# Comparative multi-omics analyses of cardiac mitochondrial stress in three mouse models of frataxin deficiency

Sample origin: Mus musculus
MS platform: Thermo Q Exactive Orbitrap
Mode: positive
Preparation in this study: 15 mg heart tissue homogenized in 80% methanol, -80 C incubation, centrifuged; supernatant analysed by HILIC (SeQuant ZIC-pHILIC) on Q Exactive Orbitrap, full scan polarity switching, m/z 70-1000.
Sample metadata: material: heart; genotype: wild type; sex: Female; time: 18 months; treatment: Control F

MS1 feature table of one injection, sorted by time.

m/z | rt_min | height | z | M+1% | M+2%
198.110 | 7.45 | 5.1e4 | - | - | -
248.113 | 7.45 | 4.8e4 | - | - | -
238.987 | 7.45 | 4.6e4 | - | - | -
379.994 | 7.47 | 7.5e4 | - | - | -
146.980 | 7.47 | 6.4e4 | - | - | -
163.087 | 7.47 | 4.2e4 | - | - | -
220.971 | 7.47 | 4.2e4 | - | - | -
218.154 | 7.47 | 4.0e4 | - | - | -
191.081 | 7.47 | 3.7e4 | - | - | -
104.992 | 7.50 | 1.7e5 | - | - | -
212.104 | 7.50 | 7.1e4 | - | - | -
245.995 | 7.50 | 5.6e4 | - | - | -
83.058 | 7.50 | 4.4e4 | - | - | -
198.011 | 7.50 | 3.6e4 | - | - | -
212.128 | 7.52 | 3.5e5 | - | - | -
162.076 | 7.52 | 2.0e5 | - | - | -
211.996 | 7.52 | 9.4e4 | - | - | -
179.994 | 7.52 | 8.1e4 | - | - | -
611.184 | 7.52 | 4.9e4 | - | - | -
245.186 | 7.52 | 4.5e4 | - | - | -
208.133 | 7.52 | 3.6e4 | - | - | -
262.982 | 7.54 | 2.0e5 | - | - | -
339.018 | 7.54 | 1.4e5 | - | - | -
128.954 | 7.54 | 1.2e5 | - | - | -
146.019 | 7.54 | 8.4e4 | - | - | -
247.004 | 7.54 | 7.3e4 | - | - | -
239.019 | 7.54 | 6.7e4 | - | - | -
304.008 | 7.54 | 6.1e4 | - | - | -
364.016 | 7.54 | 4.2e4 | - | - | -
338.967 | 7.54 | 4.0e4 | - | - | -
171.076 | 7.56 | 1.4e5 | - | - | -
254.996 | 7.56 | 5.7e4 | - | - | -
202.144 | 7.56 | 4.3e4 | - | - | -
178.086 | 7.58 | 1.1e5 | - | - | -
288.032 | 7.58 | 9.9e4 | - | - | -
174.113 | 7.58 | 9.4e4 | - | - | -
297.991 | 7.58 | 6.0e4 | - | - | -
297.007 | 7.60 | 7.6e4 | - | - | -
181.097 | 7.60 | 4.6e4 | - | - | -
231.160 | 7.62 | 1.4e5 | - | - | -
307.008 | 7.62 | 7.7e4 | - | - | -
189.123 | 7.62 | 5.1e4 | - | - | -
275.160 | 7.62 | 4.2e4 | - | - | -
157.108 | 7.62 | 3.6e4 | - | - | -
196.108 | 7.64 | 2.0e5 | - | - | -
462.190 | 7.64 | 4.0e4 | - | - | -
141.066 | 7.66 | 3.4e5 | - | - | -
223.129 | 7.66 | 2.2e5 | - | - | -
266.031 | 7.66 | 1.7e5 | - | - | -
250.054 | 7.66 | 8.0e4 | - | - | -
160.037 | 7.66 | 7.7e4 | - | - | -
290.134 | 7.66 | 5.1e4 | - | - | -
175.108 | 7.66 | 4.0e4 | - | - | -
174.076 | 7.66 | 3.8e4 | - | - | -
126.091 | 7.66 | 3.7e4 | - | - | -
424.064 | 7.66 | 3.7e4 | - | - | -
138.060 | 7.66 | 3.5e4 | - | - | -
303.065 | 7.69 | 1.7e5 | - | - | -
383.087 | 7.69 | 9.7e4 | - | - | -
326.083 | 7.69 | 5.6e4 | - | - | -
284.071 | 7.69 | 5.2e4 | - | - | -
366.074 | 7.69 | 4.8e4 | - | - | -
342.017 | 7.69 | 3.9e4 | - | - | -
325.097 | 7.69 | 3.6e4 | - | - | -
162.112 | 7.71 | 2.9e5 | - | - | -
252.108 | 7.71 | 2.4e5 | - | - | -
150.055 | 7.71 | 1.4e5 | - | - | -
342.061 | 7.71 | 1.4e5 | - | - | -
249.061 | 7.71 | 1.3e5 | - | - | -
151.087 | 7.71 | 1.2e5 | - | - | -
192.102 | 7.71 | 1.1e5 | - | - | -
127.050 | 7.71 | 9.9e4 | - | - | -
123.092 | 7.71 | 8.9e4 | - | - | -
103.087 | 7.71 | 7.8e4 | - | - | -
234.097 | 7.71 | 7.2e4 | - | - | -
164.107 | 7.71 | 7.2e4 | - | - | -
151.056 | 7.71 | 5.4e4 | - | - | -
325.047 | 7.71 | 4.8e4 | - | - | -
186.995 | 7.71 | 4.4e4 | - | - | -
243.160 | 7.71 | 4.1e4 | - | - | -
130.065 | 7.71 | 3.7e4 | - | - | -
94.065 | 7.71 | 3.6e4 | - | - | -
176.092 | 7.73 | 4.6e5 | 1 | 9 | -
302.146 | 7.73 | 4.0e5 | - | - | -
138.091 | 7.73 | 2.1e5 | - | - | -
158.081 | 7.73 | 1.7e5 | - | - | -
118.065 | 7.73 | 1.5e5 | - | - | -
159.092 | 7.73 | 1.2e5 | - | - | -
180.102 | 7.73 | 1.2e5 | - | - | -
149.019 | 7.73 | 7.7e4 | - | - | -
304.070 | 7.73 | 7.5e4 | - | - | -
365.128 | 7.73 | 6.7e4 | - | - | -
152.082 | 7.73 | 6.1e4 | - | - | -
344.092 | 7.73 | 6.1e4 | - | - | -
287.087 | 7.73 | 5.2e4 | - | - | -
133.076 | 7.73 | 4.2e4 | - | - | -
245.090 | 7.73 | 3.6e4 | - | - | -
132.077 | 7.75 | 4.6e5 | - | - | -
126.022 | 7.75 | 3.5e5 | - | - | -
146.060 | 7.75 | 2.8e5 | - | - | -
144.081 | 7.75 | 1.9e5 | - | - | -
357.151 | 7.75 | 1.4e5 | - | - | -
150.064 | 7.75 | 8.5e4 | - | - | -
227.139 | 7.75 | 7.4e4 | - | - | -
158.118 | 7.75 | 6.8e4 | - | - | -
127.123 | 7.75 | 3.8e4 | - | - | -
509.161 | 7.77 | 2.9e5 | 1 | 23 | -
274.089 | 7.77 | 8.6e4 | - | - | -
132.081 | 7.77 | 7.4e4 | - | - | -
431.090 | 7.77 | 4.1e4 | - | - | -
96.064 | 7.77 | 4.0e4 | - | - | -
282.049 | 7.79 | 3.9e5 | 1 | 12 | -
224.113 | 7.79 | 3.5e5 | - | - | -
414.077 | 7.79 | 7.3e4 | - | - | -
236.149 | 7.79 | 4.4e4 | - | - | -
314.009 | 7.79 | 4.3e4 | - | - | -
220.118 | 7.81 | 4.4e5 | 1 | 9 | -
104.053 | 7.81 | 3.3e5 | - | - | -
289.053 | 7.81 | 2.3e5 | - | - | -
103.123 | 7.81 | 1.8e5 | - | - | -
392.095 | 7.81 | 1.2e5 | - | - | -
190.107 | 7.81 | 1.1e5 | - | - | -
204.133 | 7.81 | 1.0e5 | - | - | -
359.038 | 7.81 | 8.7e4 | - | - | -
367.143 | 7.81 | 8.5e4 | - | - | -
170.060 | 7.81 | 7.3e4 | - | - | -
202.015 | 7.81 | 7.2e4 | - | - | -
144.138 | 7.81 | 6.4e4 | - | - | -
303.149 | 7.81 | 6.2e4 | - | - | -
300.033 | 7.81 | 5.6e4 | - | - | -
207.081 | 7.81 | 4.8e4 | - | - | -
273.075 | 7.81 | 4.4e4 | - | - | -
148.133 | 7.81 | 4.2e4 | - | - | -
297.007 | 7.81 | 4.2e4 | - | - | -
208.133 | 7.81 | 4.0e4 | - | - | -
160.076 | 7.81 | 3.9e4 | - | - | -
367.030 | 7.81 | 3.8e4 | - | - | -
270.058 | 7.83 | 2.0e5 | - | - | -
232.049 | 7.83 | 1.7e5 | - | - | -
311.035 | 7.83 | 1.5e5 | - | - | -
194.022 | 7.83 | 1.3e5 | - | - | -
151.058 | 7.83 | 1.1e5 | - | - | -
230.140 | 7.83 | 1.1e5 | - | - | -
248.026 | 7.83 | 1.0e5 | - | - | -
337.056 | 7.83 | 8.1e4 | - | - | -
262.069 | 7.83 | 6.9e4 | - | - | -
207.159 | 7.83 | 6.0e4 | - | - | -
255.091 | 7.83 | 5.9e4 | - | - | -
229.136 | 7.83 | 4.5e4 | - | - | -
254.031 | 7.85 | 8.1e4 | - | - | -
223.996 | 7.85 | 6.4e4 | - | - | -
141.102 | 7.85 | 4.7e4 | - | - | -
190.013 | 7.85 | 4.4e4 | - | - | -
352.011 | 7.85 | 4.3e4 | - | - | -
174.039 | 7.87 | 1.1e5 | - | - | -
270.008 | 7.87 | 6.3e4 | - | - | -
218.033 | 7.87 | 4.5e4 | - | - | -
141.139 | 7.87 | 4.5e4 | - | - | -
172.206 | 7.87 | 3.8e4 | - | - | -
123.079 | 7.87 | 3.5e4 | - | - | -
152.057 | 7.89 | 2.2e5 | - | - | -
140.011 | 7.89 | 5.1e4 | - | - | -
203.103 | 7.89 | 4.2e4 | - | - | -
167.118 | 7.89 | 4.0e4 | - | - | -
227.061 | 7.91 | 5.9e4 | - | - | -
231.161 | 7.94 | 1.6e5 | - | - | -
188.128 | 7.94 | 9.6e4 | - | - | -
145.097 | 7.94 | 4.5e4 | - | - | -
165.102 | 7.94 | 3.8e4 | - | - | -
272.197 | 7.96 | 1.3e5 | - | - | -
75.100 | 7.96 | 5.4e4 | - | - | -
192.077 | 7.96 | 4.8e4 | - | - | -
201.052 | 7.96 | 4.0e4 | - | - | -
160.097 | 7.98 | 2.4e5 | - | - | -
283.096 | 7.98 | 6.0e4 | - | - | -
190.050 | 7.98 | 5.6e4 | - | - | -
198.124 | 7.98 | 5.6e4 | - | - | -
157.109 | 7.98 | 3.6e4 | - | - | -
282.120 | 8.00 | 4.1e5 | 1 | 10 | -
147.077 | 8.00 | 2.4e5 | - | - | -
175.108 | 8.00 | 1.9e5 | - | - | -
218.139 | 8.00 | 1.7e5 | - | - | -
269.107 | 8.00 | 1.3e5 | - | - | -
200.122 | 8.00 | 1.1e5 | - | - | -
148.061 | 8.00 | 1.0e5 | - | - | -
232.154 | 8.00 | 9.3e4 | - | - | -
172.119 | 8.00 | 7.7e4 | - | - | -
227.086 | 8.00 | 5.5e4 | - | - | -
166.072 | 8.00 | 4.7e4 | - | - | -
140.071 | 8.00 | 4.6e4 | - | - | -
115.063 | 8.00 | 4.1e4 | - | - | -
141.048 | 8.00 | 3.8e4 | - | - | -
244.111 | 8.02 | 2.5e5 | 1 | 13 | -
368.978 | 8.02 | 5.0e4 | - | - | -
277.014 | 8.02 | 4.4e4 | - | - | -
193.118 | 8.04 | 4.8e5 | 1 | 6 | -
160.133 | 8.04 | 2.2e5 | - | - | -
330.060 | 8.04 | 8.8e4 | - | - | -
378.133 | 8.04 | 8.1e4 | - | - | -
134.071 | 8.04 | 5.2e4 | - | - | -
